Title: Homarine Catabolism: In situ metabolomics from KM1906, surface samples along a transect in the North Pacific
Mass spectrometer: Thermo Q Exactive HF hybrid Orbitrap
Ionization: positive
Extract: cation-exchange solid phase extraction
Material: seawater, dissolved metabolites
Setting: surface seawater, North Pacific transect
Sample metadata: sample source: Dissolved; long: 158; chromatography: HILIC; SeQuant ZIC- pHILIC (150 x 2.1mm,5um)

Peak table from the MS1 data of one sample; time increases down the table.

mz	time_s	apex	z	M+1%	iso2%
246.076	135	7.3e4	-	-	-
182.018	135	7.2e4	-	-	-
318.087	135	7.1e4	-	-	-
258.076	135	7.0e4	-	-	-
281.056	135	6.8e4	-	-	-
181.097	135	6.7e4	-	-	-
191.082	135	5.6e4	-	-	-
82.053	135	5.5e4	-	-	-
342.107	135	5.2e4	-	-	-
228.077	135	4.8e4	-	-	-
264.077	136	1.3e5	-	-	-
293.056	136	1.1e5	-	-	-
252.144	136	1.0e5	-	-	-
255.979	136	8.8e4	-	-	-
315.301	136	7.7e4	-	-	-
315.077	136	6.2e4	-	-	-
238.061	136	5.4e4	-	-	-
105.045	136	5.1e4	-	-	-
127.087	136	4.8e4	-	-	-
355.368	138	3.5e4	-	-	-
139.075	138	3.1e4	-	-	-
138.066	139	5.0e4	-	-	-
339.088	139	3.3e4	-	-	-
220.060	139	2.6e4	-	-	-
62.982	140	7.7e4	-	-	-
164.054	140	3.7e4	-	-	-
101.071	141	3.5e4	-	-	-
133.076	141	2.5e4	-	-	-
123.117	141	2.4e4	-	-	-
112.095	142	5.7e4	-	-	-
116.127	142	4.2e4	-	-	-
93.045	142	4.0e4	-	-	-
99.092	143	5.3e4	-	-	-
96.056	143	4.8e4	-	-	-
73.065	143	3.4e4	-	-	-
212.033	143	3.1e4	-	-	-
191.111	143	2.9e4	-	-	-
66.035	143	2.2e4	-	-	-
200.046	144	3.4e4	-	-	-
106.053	144	2.9e4	-	-	-
120.081	144	2.8e4	-	-	-
112.062	144	9.1e4	-	-	-
107.061	144	5.2e4	-	-	-
105.045	144	4.2e4	-	-	-
97.992	144	3.5e4	-	-	-
126.066	144	3.1e4	-	-	-
211.108	144	3.0e4	-	-	-
124.040	145	1.3e5	-	-	-
134.071	145	5.8e4	-	-	-
186.197	145	3.5e4	-	-	-
217.069	145	2.9e4	-	-	-
179.082	145	2.5e4	-	-	-
150.091	145	2.1e4	-	-	-
148.052	146	6.1e4	-	-	-
258.040	146	2.3e4	-	-	-
141.114	147	1.0e5	-	-	-
174.074	147	8.5e4	-	-	-
125.082	147	2.5e4	-	-	-
132.121	147	2.5e4	-	-	-
177.969	148	7.4e4	-	-	-
360.248	148	6.9e4	-	-	-
148.112	148	3.2e4	-	-	-
318.028	148	2.9e4	-	-	-
178.123	148	2.9e4	-	-	-
286.213	148	2.7e4	-	-	-
288.113	148	2.3e4	-	-	-
193.102	148	2.2e4	-	-	-
192.096	149	6.7e4	-	-	-
286.117	149	6.1e4	-	-	-
72.045	149	4.2e4	-	-	-
353.936	149	3.9e4	-	-	-
184.061	149	2.8e4	-	-	-
186.185	149	2.7e4	-	-	-
199.070	149	2.4e4	-	-	-
79.022	149	2.3e4	-	-	-
175.971	151	8.7e4	-	-	-
358.235	151	2.7e4	-	-	-
121.040	152	4.9e4	-	-	-
313.177	152	3.5e4	-	-	-
346.175	152	2.2e4	-	-	-
302.305	152	2.0e4	-	-	-
184.181	153	9.4e4	-	-	-
315.191	153	7.4e4	-	-	-
212.074	153	4.2e4	-	-	-
200.082	153	3.4e4	-	-	-
244.002	153	3.2e4	-	-	-
157.097	153	2.8e4	-	-	-
204.123	153	2.4e4	-	-	-
267.084	153	2.3e4	-	-	-
251.223	153	1.7e4	-	-	-
188.054	154	3.9e4	-	-	-
149.060	154	3.8e4	-	-	-
180.066	154	3.0e4	-	-	-
153.091	154	2.8e4	-	-	-
278.903	154	2.8e4	-	-	-
244.061	154	2.7e4	-	-	-
71.069	154	2.1e4	-	-	-
207.040	155	2.8e4	-	-	-
339.088	155	2.6e4	-	-	-
391.961	155	2.4e4	-	-	-
105.070	155	2.1e4	-	-	-
206.139	155	1.8e4	-	-	-
162.033	155	5.7e4	-	-	-
436.343	155	4.3e4	-	-	-
134.060	155	3.6e4	-	-	-
77.039	155	3.3e4	-	-	-
126.055	155	2.1e4	-	-	-
271.071	155	2.0e4	-	-	-
95.019	156	2.4e4	-	-	-
109.076	156	2.4e4	-	-	-
260.103	156	2.2e4	-	-	-
242.968	156	2.2e4	-	-	-
159.030	156	1.9e4	-	-	-
202.975	157	8.1e4	-	-	-
84.056	157	6.5e4	-	-	-
158.081	157	4.6e4	-	-	-
239.128	157	2.0e4	-	-	-
136.112	157	2.0e4	-	-	-
117.111	157	1.9e4	-	-	-
68.050	158	2.3e4	-	-	-
537.167	158	2.0e4	-	-	-
124.097	159	9.4e4	-	-	-
73.085	159	4.3e4	-	-	-
216.123	159	2.1e4	-	-	-
208.181	159	1.7e4	-	-	-
91.042	160	5.4e4	-	-	-
124.059	160	3.8e4	-	-	-
227.307	160	3.6e4	-	-	-
324.217	160	2.7e4	-	-	-
360.181	160	2.4e4	-	-	-
213.160	160	1.8e4	-	-	-
107.071	161	8.9e4	-	-	-
212.070	161	7.2e4	-	-	-
264.077	161	2.9e4	-	-	-
254.081	161	2.0e4	-	-	-
219.048	161	2.0e4	-	-	-
102.059	162	2.8e4	-	-	-
198.128	162	2.8e4	-	-	-
123.117	162	2.4e4	-	-	-
399.891	162	2.3e4	-	-	-
474.894	163	3.6e4	-	-	-
288.113	163	2.6e4	-	-	-
107.967	163	2.4e4	-	-	-
199.070	163	2.0e4	-	-	-
218.081	163	2.0e4	-	-	-
286.213	163	2.0e4	-	-	-
78.034	164	4.9e4	-	-	-
384.403	164	4.7e4	-	-	-
148.067	164	3.0e4	-	-	-
140.143	164	2.8e4	-	-	-
148.053	164	2.5e4	-	-	-
151.112	164	2.0e4	-	-	-
186.185	164	2.0e4	-	-	-
307.072	164	2.0e4	-	-	-
182.081	164	1.7e4	-	-	-
101.060	165	3.4e4	-	-	-
115.076	165	2.2e4	-	-	-
125.096	165	2.1e4	-	-	-
193.102	165	1.9e4	-	-	-
213.094	165	1.7e4	-	-	-
191.082	165	5.6e4	-	-	-
144.928	165	2.3e4	-	-	-
71.050	165	2.0e4	-	-	-
113.071	165	1.7e4	-	-	-
169.122	166	2.4e4	-	-	-
478.865	166	2.0e4	-	-	-
137.035	167	6.5e4	-	-	-
346.025	167	4.7e4	-	-	-
260.103	167	2.6e4	-	-	-
101.108	167	2.6e4	-	-	-
117.111	167	2.5e4	-	-	-
164.046	168	2.6e4	-	-	-
179.082	168	2.4e4	-	-	-
283.072	168	2.0e4	-	-	-
126.128	168	1.8e4	-	-	-
187.127	169	3.4e4	-	-	-
111.081	169	2.5e4	-	-	-
206.140	169	2.3e4	-	-	-
101.079	169	2.2e4	-	-	-
150.066	169	2.1e4	-	-	-
95.801	169	2.0e4	-	-	-
304.248	169	1.9e4	-	-	-
340.268	170	5.8e4	-	-	-
257.153	170	5.7e4	-	-	-
105.045	170	4.2e4	-	-	-
193.002	170	3.8e4	-	-	-
132.121	170	2.6e4	-	-	-
339.088	170	2.5e4	-	-	-
151.050	170	2.4e4	-	-	-
216.077	170	2.2e4	-	-	-
181.061	170	2.1e4	-	-	-
552.871	170	2.0e4	-	-	-
162.074	170	1.8e4	-	-	-
155.045	171	9.4e4	-	-	-
140.071	171	6.5e4	-	-	-
171.067	171	4.5e4	-	-	-
212.212	171	3.8e4	-	-	-
191.164	171	3.4e4	-	-	-
101.060	171	3.1e4	-	-	-
354.099	171	2.9e4	-	-	-
227.302	171	2.8e4	-	-	-
233.186	171	2.7e4	-	-	-
116.053	171	2.7e4	-	-	-
195.113	171	2.5e4	-	-	-
356.279	171	2.5e4	-	-	-
388.212	171	2.5e4	-	-	-
225.135	171	2.2e4	-	-	-
178.086	171	2.2e4	-	-	-
382.877	171	2.1e4	-	-	-
230.065	171	2.0e4	-	-	-
242.064	171	1.8e4	-	-	-
266.056	171	1.6e4	-	-	-
155.107	172	2.8e4	-	-	-
203.139	172	2.4e4	-	-	-
207.040	172	2.0e4	-	-	-
183.149	172	1.8e4	-	-	-
139.112	172	1.7e4	-	-	-
238.061	173	3.5e4	-	-	-
84.058	173	2.9e4	-	-	-
332.186	173	2.4e4	-	-	-
181.122	173	2.1e4	-	-	-
125.082	173	1.8e4	-	-	-
141.066	173	1.7e4	-	-	-
167.045	174	2.4e4	-	-	-
263.082	174	2.2e4	-	-	-
125.096	174	2.0e4	-	-	-
232.097	174	2.0e4	-	-	-
191.013	174	2.0e4	-	-	-
151.058	175	4.3e4	-	-	-
131.090	175	4.2e4	-	-	-
148.039	175	2.1e4	-	-	-
106.053	176	3.6e4	-	-	-
271.072	176	2.2e4	-	-	-
358.235	176	1.9e4	-	-	-
150.092	176	1.7e4	-	-	-
121.059	176	4.4e4	-	-	-
312.229	176	2.5e4	-	-	-
248.164	176	2.0e4	-	-	-
150.027	177	2.1e4	-	-	-
186.185	177	1.8e4	-	-	-
156.066	178	3.3e4	-	-	-
280.061	178	2.7e4	-	-	-
123.117	178	1.8e4	-	-	-
147.076	179	4.0e4	-	-	-
268.072	179	2.4e4	-	-	-
184.097	179	2.2e4	-	-	-
244.108	179	2.0e4	-	-	-
201.123	179	1.9e4	-	-	-
218.212	179	1.8e4	-	-	-
709.517	179	1.6e4	-	-	-
131.076	180	8.8e4	-	-	-
158.137	180	3.5e4	-	-	-
244.061	180	2.2e4	-	-	-
282.076	180	2.1e4	-	-	-
130.065	180	1.8e4	-	-	-
232.061	180	1.7e4	-	-	-
394.353	180	1.7e4	-	-	-
197.092	180	1.6e4	-	-	-
400.888	181	6.3e4	-	-	-
195.088	181	2.9e4	-	-	-
338.056	181	2.0e4	-	-	-
179.045	182	3.3e4	-	-	-
256.072	182	2.3e4	-	-	-
218.081	182	1.8e4	-	-	-
204.123	183	2.1e4	-	-	-
72.045	183	2.1e4	-	-	-
226.050	183	2.0e4	-	-	-
155.082	183	1.9e4	-	-	-
126.128	183	1.8e4	-	-	-
251.090	184	1.8e4	-	-	-
202.108	184	1.6e4	-	-	-
236.082	185	2.0e4	-	-	-
213.077	185	1.9e4	-	-	-
111.067	186	2.3e4	-	-	-
158.060	186	2.2e4	-	-	-
241.963	187	6.0e4	-	-	-
96.056	187	3.8e4	-	-	-
110.072	187	2.2e4	-	-	-
112.062	188	9.0e4	-	-	-
144.081	188	2.5e4	-	-	-
85.051	188	2.1e4	-	-	-
125.096	188	1.9e4	-	-	-
125.082	188	1.7e4	-	-	-
106.066	188	2.8e4	-	-	-
150.092	188	2.2e4	-	-	-
147.080	188	1.7e4	-	-	-
286.213	189	2.8e4	-	-	-
129.102	189	2.7e4	-	-	-
209.013	189	2.3e4	-	-	-
307.071	189	2.3e4	-	-	-
478.866	189	2.1e4	-	-	-
709.516	189	2.1e4	-	-	-
128.107	189	2.0e4	-	-	-
438.379	189	1.6e4	-	-	-
124.076	190	1.2e5	-	-	-
156.044	190	8.5e4	-	-	-
239.966	190	5.6e4	-	-	-
244.108	190	2.0e4	-	-	-
399.891	190	1.6e4	-	-	-
179.082	190	1.6e4	-	-	-
138.066	191	3.9e4	-	-	-
113.079	191	2.3e4	-	-	-
260.952	191	2.0e4	-	-	-
193.095	191	1.7e4	-	-	-
184.038	191	1.6e4	-	-	-
234.134	192	2.2e4	-	-	-
138.091	192	1.9e4	-	-	-
256.072	192	1.9e4	-	-	-
273.254	192	1.9e4	-	-	-
193.061	192	1.8e4	-	-	-
259.072	192	1.7e4	-	-	-
401.887	192	1.7e4	-	-	-
182.118	192	1.6e4	-	-	-
242.056	193	1.6e4	-	-	-
136.051	194	3.7e4	-	-	-
169.097	194	2.1e4	-	-	-
126.066	194	1.9e4	-	-	-
249.185	194	1.6e4	-	-	-
209.013	195	2.2e4	-	-	-
178.061	195	1.9e4	-	-	-
159.030	195	1.8e4	-	-	-
240.085	196	2.4e4	-	-	-
243.207	196	1.8e4	-	-	-
366.373	196	1.7e4	-	-	-
251.985	196	1.6e4	-	-	-
151.050	197	6.5e4	-	-	-
113.071	197	2.8e4	-	-	-
243.055	197	2.3e4	-	-	-
149.117	197	1.9e4	-	-	-
116.053	197	1.9e4	-	-	-
202.144	197	1.6e4	-	-	-
109.065	198	1.9e4	-	-	-
213.160	199	2.4e4	-	-	-
100.040	199	1.7e4	-	-	-
141.066	200	2.3e4	-	-	-
117.066	200	2.0e4	-	-	-
182.081	200	1.8e4	-	-	-
283.072	200	1.8e4	-	-	-
125.096	200	1.7e4	-	-	-
170.071	200	1.5e4	-	-	-
169.122	201	2.3e4	-	-	-
202.061	201	1.6e4	-	-	-
208.108	201	5.7e4	-	-	-
68.050	201	2.6e4	-	-	-
180.102	201	2.0e4	-	-	-
194.045	201	2.0e4	-	-	-
109.076	201	2.0e4	-	-	-
115.076	201	1.6e4	-	-	-
153.066	202	5.5e4	-	-	-
708.512	202	3.9e4	-	-	-
112.040	202	3.1e4	-	-	-
186.185	202	2.3e4	-	-	-
158.081	202	2.3e4	-	-	-
356.280	202	2.1e4	-	-	-
179.064	202	2.0e4	-	-	-
130.065	202	1.7e4	-	-	-
206.045	203	5.6e4	-	-	-
217.069	203	3.0e4	-	-	-
198.128	203	2.4e4	-	-	-
137.107	203	2.0e4	-	-	-
132.121	203	1.8e4	-	-	-
156.991	204	1.8e4	-	-	-
174.033	204	1.6e4	-	-	-
251.223	204	1.6e4	-	-	-
552.871	204	1.6e4	-	-	-
136.059	205	7.1e4	-	-	-
144.928	205	2.7e4	-	-	-
94.029	205	1.9e4	-	-	-
152.034	206	5.2e4	-	-	-
278.903	206	2.9e4	-	-	-
121.051	206	1.9e4	-	-	-
189.149	206	1.7e4	-	-	-
307.071	206	1.7e4	-	-	-
262.144	207	2.3e4	-	-	-
278.212	207	1.7e4	-	-	-
195.123	208	2.8e4	-	-	-
185.092	209	8.9e4	-	-	-
130.006	209	6.4e4	-	-	-
680.481	209	2.6e4	-	-	-
117.103	209	2.4e4	-	-	-
273.254	209	1.7e4	-	-	-
139.075	209	1.6e4	-	-	-
233.056	210	3.1e4	-	-	-
84.058	210	3.0e4	-	-	-
212.966	210	3.0e4	-	-	-
132.003	210	2.3e4	-	-	-
126.066	210	1.9e4	-	-	-
125.082	210	1.9e4	-	-	-
200.128	210	1.8e4	-	-	-
128.082	210	1.6e4	-	-	-
108.045	211	4.9e4	-	-	-
187.070	211	2.7e4	-	-	-
198.113	211	2.0e4	-	-	-
127.059	211	1.8e4	-	-	-
297.042	211	1.6e4	-	-	-
126.075	212	1.8e4	-	-	-
264.160	212	1.7e4	-	-	-
340.349	212	1.6e4	-	-	-
150.113	213	4.6e4	-	-	-
151.112	213	1.8e4	-	-	-
